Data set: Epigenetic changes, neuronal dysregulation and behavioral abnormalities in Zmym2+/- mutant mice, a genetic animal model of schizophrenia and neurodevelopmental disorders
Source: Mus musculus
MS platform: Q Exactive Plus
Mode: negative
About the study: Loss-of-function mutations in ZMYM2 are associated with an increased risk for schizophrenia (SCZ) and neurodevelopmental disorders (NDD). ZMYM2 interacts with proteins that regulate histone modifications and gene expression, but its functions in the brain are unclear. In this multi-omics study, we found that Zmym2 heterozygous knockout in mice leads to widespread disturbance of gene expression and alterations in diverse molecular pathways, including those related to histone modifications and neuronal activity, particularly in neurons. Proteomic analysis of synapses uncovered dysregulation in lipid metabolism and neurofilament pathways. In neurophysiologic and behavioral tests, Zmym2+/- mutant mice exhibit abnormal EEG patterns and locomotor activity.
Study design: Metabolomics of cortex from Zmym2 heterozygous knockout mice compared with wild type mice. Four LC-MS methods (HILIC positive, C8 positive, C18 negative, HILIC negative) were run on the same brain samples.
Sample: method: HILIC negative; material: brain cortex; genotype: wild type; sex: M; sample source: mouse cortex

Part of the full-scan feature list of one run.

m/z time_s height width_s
154.948 74 3.9e6 4
154.948 77 4.2e6 2
124.999 77 2.0e6 4
129.020 77 2.0e6 2
241.083 79 1.7e6 14
145.014 79 3.5e6 13
129.061 82 2.8e7 12
154.948 83 3.9e6 2
129.020 84 3.0e6 13
154.948 85 3.8e6 3
124.999 89 2.1e6 10
112.023 90 2.1e6 3
112.023 92 2.5e6 6
111.020 93 5.4e7 9
124.999 94 2.0e6 4
110.025 96 1.7e6 2
124.999 97 1.9e6 4
89.024 98 1.5e6 6
154.948 99 3.7e6 7
123.992 99 2.0e6 4
165.077 99 1.5e6 16
154.948 100 3.6e6 2
124.999 101 2.1e6 4
222.099 101 1.7e6 19
124.999 104 2.1e6 3
123.992 104 2.0e6 3
152.035 105 5.0e6 4
153.031 105 3.0e6 5
124.999 105 2.3e6 2
154.948 106 2.3e6 1
110.025 108 1.6e7 11
123.992 108 1.9e6 2
306.058 108 1.9e6 13
279.039 108 4.0e6 10
140.035 108 3.4e6 11
124.999 108 2.2e6 5
243.062 108 1.1e8 11
200.057 108 2.1e7 11
152.035 108 5.9e6 3
153.031 108 3.6e6 7
151.061 108 4.4e6 17
152.035 109 5.5e6 5
554.348 111 2.9e6 41
123.992 113 2.0e6 3
124.999 115 2.2e6 2
154.948 116 5.3e6 7
76.970 118 1.5e6 2
76.970 119 1.8e6 2
154.948 121 6.1e6 6
123.992 121 1.9e6 2
76.970 122 1.7e6 3
168.963 123 2.8e6 21
181.072 123 1.3e7 14
124.999 125 2.4e6 11
101.024 125 1.5e6 14
76.970 126 1.9e6 3
154.948 127 6.8e6 5
101.024 127 1.6e6 11
154.948 128 6.6e6 1
154.948 130 6.7e6 2
139.015 130 1.1e7 102
242.079 130 4.5e6 10
89.024 132 1.7e6 22
154.948 132 6.8e6 3
154.948 133 6.9e6 2
124.999 133 2.6e6 7
134.047 135 5.6e6 7
76.970 136 1.5e6 3
154.948 137 7.3e6 3
124.999 137 2.6e6 3
154.948 138 7.7e6 2
123.992 139 2.4e6 21
124.999 141 2.6e6 2
124.999 142 2.6e6 2
243.063 142 2.4e6 9
154.948 145 8.5e6 9
154.948 152 9.7e6 4
172.958 153 9.2e6 41
186.974 153 5.1e6 48
168.963 153 3.0e6 31
124.999 153 2.3e6 7
76.970 154 1.5e6 1
124.999 157 2.2e6 5
88.040 160 7.1e6 2
130.087 160 8.2e7 6
123.992 161 2.1e6 1
146.082 161 3.2e6 5
125.025 161 1.8e6 1
123.992 162 2.1e6 2
87.009 162 5.2e6 6
124.999 162 2.1e6 2
88.040 163 2.7e7 2
125.025 163 2.0e6 7
117.019 163 1.9e6 10
179.056 163 1.4e8 11
161.046 163 1.7e7 10
239.078 163 7.9e6 11
123.992 163 2.0e6 1
283.114 164 7.3e6 18
141.020 164 1.5e6 10
131.091 164 2.3e6 5
123.991 165 2.1e6 1
88.040 166 5.1e7 2
124.999 166 2.3e6 4
130.062 167 1.9e7 12
112.052 167 1.9e6 2
88.040 167 5.7e7 3
524.278 168 1.2e7 4
500.279 168 5.0e6 5
480.310 168 3.3e6 5
478.294 169 2.7e6 5
124.999 169 2.3e6 2
112.052 169 2.1e6 2
116.072 169 1.9e6 2
265.148 171 1.4e7 3
124.999 171 2.4e6 3
89.044 171 2.4e6 10
452.279 171 2.3e6 5
88.040 172 7.1e7 3
112.052 172 3.5e6 5
88.040 172 5.8e7 3
124.999 173 2.7e6 2
116.072 176 3.0e7 6
88.040 177 1.3e7 3
124.999 178 3.0e6 5
154.948 178 8.2e6 6
186.974 179 3.4e6 12
124.999 181 2.9e6 5
168.963 181 2.0e6 12
154.948 181 8.8e6 4
123.992 181 3.5e6 7
155.010 182 1.7e6 33
97.988 182 1.6e6 4
182.021 182 2.5e7 89
139.015 182 1.6e7 56
88.040 183 3.4e6 2
135.031 184 2.8e6 2
123.991 185 2.2e6 2
114.056 185 6.6e6 2
282.085 185 5.9e6 6
483.117 185 4.5e6 9
124.999 185 1.8e6 2
327.233 186 1.6e8 4
331.265 186 1.7e7 4
329.249 186 6.0e6 4
283.244 186 6.0e6 4
128.035 186 1.6e6 4
309.280 186 8.2e6 4
307.265 187 4.3e6 4
385.237 187 2.0e6 3
303.233 187 4.0e8 4
305.249 187 1.3e7 4
259.243 187 1.7e6 4
423.096 188 2.5e6 6
283.264 188 1.3e8 4
92.025 188 2.8e6 2
301.218 188 2.7e6 4
124.999 188 1.9e6 2
114.056 188 9.5e6 1
281.249 189 2.4e8 4
148.044 189 5.5e6 2
277.218 189 1.9e6 4
269.249 189 2.8e6 4
279.233 190 3.2e7 4
124.999 190 2.2e6 2
267.233 191 1.8e6 4
123.992 191 1.8e6 4
255.233 191 2.2e8 4
135.031 191 1.9e8 3
253.218 191 2.3e7 4
123.991 192 2.2e6 1
136.028 192 2.7e6 6
92.025 192 1.1e7 5
293.052 192 3.9e6 6
210.008 193 3.1e6 3
164.072 193 2.9e7 4
124.999 193 2.4e6 3
147.045 193 5.2e6 4
319.228 194 2.0e6 5
248.974 194 1.1e7 31
139.015 195 1.1e7 28
227.202 195 4.8e6 4
124.999 195 2.6e6 2
123.992 195 2.4e6 8
127.051 195 1.6e6 2
124.999 195 2.7e6 1
127.051 196 1.8e6 2
173.093 196 1.8e6 6
293.176 196 1.5e6 4
154.948 197 8.7e6 4
88.040 197 4.4e6 2
186.974 197 3.1e6 17
124.999 197 2.8e6 3
154.948 198 8.5e6 4
168.963 198 1.6e6 17
88.040 199 1.1e7 2
172.958 199 8.3e6 17
469.101 201 2.5e6 6
88.040 202 2.1e7 3
271.062 202 3.7e6 6
267.074 203 9.1e7 6
557.138 203 1.7e6 6
124.999 205 2.3e6 3
166.018 206 4.9e6 4
88.040 206 4.7e6 2
203.083 207 6.5e6 4
123.992 208 1.8e6 6
146.966 209 2.1e6 4
117.056 211 1.9e6 2
124.007 212 4.1e6 1
103.004 212 2.4e6 5
124.999 212 2.0e6 1
75.009 212 1.7e6 5
117.056 212 2.3e6 2
178.018 213 5.4e6 4
154.948 214 7.7e6 16
123.992 214 1.5e6 2
139.985 215 3.0e6 4
79.957 215 3.8e6 2
79.957 216 5.6e6 1
124.991 217 1.8e7 4
273.146 217 1.9e6 5
118.051 218 4.0e6 3
79.957 218 1.5e7 2
71.014 218 3.6e6 2
74.025 219 1.6e6 7
79.957 219 2.0e7 1
106.981 219 1.7e6 2
249.022 220 5.8e6 4
109.041 220 2.9e6 2
125.007 220 3.4e6 6
124.007 220 5.0e8 5
79.957 220 2.2e7 1
125.011 220 1.1e7 6
125.005 220 1.6e6 6
127.051 220 2.7e7 2
145.062 221 1.1e8 2
89.024 221 2.6e6 2
126.012 221 2.3e6 3
79.957 222 1.9e7 3
71.014 222 6.7e6 4
125.036 222 2.7e6 2
145.062 223 1.9e8 3
127.051 223 4.5e7 2
128.035 223 2.0e7 5
139.015 223 5.4e6 2
101.072 223 4.1e6 4
84.046 223 1.8e6 6
109.041 223 7.3e6 5
89.024 224 3.1e7 2
180.067 224 1.0e7 5
139.015 224 5.4e6 2
271.004 224 2.8e6 13
89.024 225 6.9e7 2
102.056 225 4.2e6 1
126.003 225 2.8e6 1
89.024 226 1.0e8 1
232.925 227 4.0e6 2
208.935 227 2.3e6 6
89.024 227 1.9e8 2
322.115 227 4.5e6 3
128.035 228 7.4e6 1
89.024 228 2.2e8 1
124.007 228 9.7e6 1
87.009 229 2.3e6 5
221.013 229 1.7e7 4
298.990 229 2.3e6 4
89.024 229 2.5e8 2
90.028 229 9.0e6 4
102.056 229 1.2e7 8
88.040 229 2.1e6 2
187.042 230 1.9e7 4
92.928 230 1.7e6 4
335.080 230 4.9e6 5
126.020 230 4.8e6 1
186.046 230 4.2e6 4
129.039 230 2.1e6 1
82.030 230 3.2e6 1
89.024 230 2.2e8 2
467.321 231 1.6e6 4
468.327 231 3.8e7 4
88.040 231 6.5e6 2
189.041 231 2.5e6 4
185.022 231 1.5e6 4
126.020 232 1.1e7 3
82.030 232 6.6e6 4
74.025 232 2.9e6 4
129.039 233 5.4e6 3
218.104 233 7.3e7 4
88.040 233 6.7e6 2
146.082 233 4.0e6 4
131.046 233 2.4e6 6
126.020 234 9.7e6 1
144.030 234 5.9e6 4
232.925 234 3.7e6 2
128.035 235 1.3e8 6
129.019 235 4.4e6 2
172.958 236 3.3e6 2
154.948 236 3.1e6 2
187.073 238 3.4e6 7
154.948 238 5.8e6 3
85.030 239 1.8e6 5
104.035 239 6.0e6 2
85.030 239 1.6e6 2
129.019 240 1.4e7 6
182.021 240 8.7e6 59
139.015 240 5.8e6 23
191.020 240 2.8e6 5
146.046 240 1.8e6 4
99.009 240 1.8e6 5
89.024 240 5.1e6 8
214.049 241 1.7e6 6
154.948 242 6.5e6 3
104.035 242 1.2e7 3
74.025 242 3.5e6 5
154.948 243 6.7e6 1
74.025 244 2.8e6 2
141.017 244 2.1e6 7
154.948 247 7.4e6 4
245.043 247 2.5e6 5
89.024 248 2.9e6 5
129.019 248 1.6e6 1
103.004 249 8.5e6 2
105.019 249 8.6e6 4
129.019 249 1.7e6 3
103.004 250 1.3e7 2
163.025 250 7.3e6 5
135.030 251 2.4e7 4
75.009 251 3.7e6 7
451.091 252 2.2e6 18
165.041 252 1.9e6 4
75.009 253 9.9e6 2
75.009 254 1.1e7 2
75.009 255 1.4e7 2
135.030 256 1.2e8 4
75.009 256 1.4e7 2
293.049 256 7.5e6 4
136.033 256 5.6e6 7
89.024 256 3.7e6 9
220.008 257 4.7e6 8
139.015 259 5.3e6 38
308.099 260 2.4e6 9
154.948 260 8.2e6 4
168.963 262 1.6e6 10
175.043 263 9.1e6 12
154.948 263 8.9e6 4
172.958 263 8.7e6 11
186.974 263 2.9e6 10
207.070 263 2.7e6 13
173.105 263 2.4e6 8
89.024 264 2.0e6 1
131.083 264 1.7e6 7
141.017 264 1.2e7 14
89.024 265 2.0e6 16
239.115 269 8.1e6 6
273.038 271 3.0e7 6
195.051 271 1.8e6 8
173.009 273 5.1e6 7
186.974 275 2.9e6 11
154.948 276 9.3e6 16
225.100 276 5.2e6 5
151.026 276 1.3e7 2
168.963 276 1.5e6 11
151.026 277 1.9e7 1
141.017 278 1.5e7 28
151.026 279 2.8e7 2
151.026 280 3.6e7 1
172.958 280 9.4e6 17
151.026 284 5.4e7 4
152.030 285 3.3e6 7
151.026 287 7.3e7 4
108.020 288 1.6e6 8
141.017 295 6.5e6 1
154.948 296 3.3e6 2
173.009 296 7.1e6 11
142.999 296 1.8e6 11
141.017 296 6.3e6 6
154.948 298 3.2e6 4
102.056 300 4.8e6 1
146.046 301 4.1e7 1
139.015 302 2.4e6 2
88.040 303 2.0e7 2
168.028 303 6.8e6 7
146.046 304 1.5e8 2
129.039 304 2.6e6 1
337.063 304 2.0e6 4
315.081 304 4.8e6 4
139.015 304 2.1e6 3
114.020 305 3.0e6 2
146.046 305 1.6e8 1
102.056 305 5.5e7 3
128.035 305 5.4e7 5
103.059 305 2.4e6 3
88.040 306 4.2e7 2
301.066 306 3.9e6 5
132.030 307 1.2e8 6
88.040 307 4.9e7 1
102.056 307 3.7e7 2
115.004 307 1.5e7 5
114.020 307 4.9e6 3
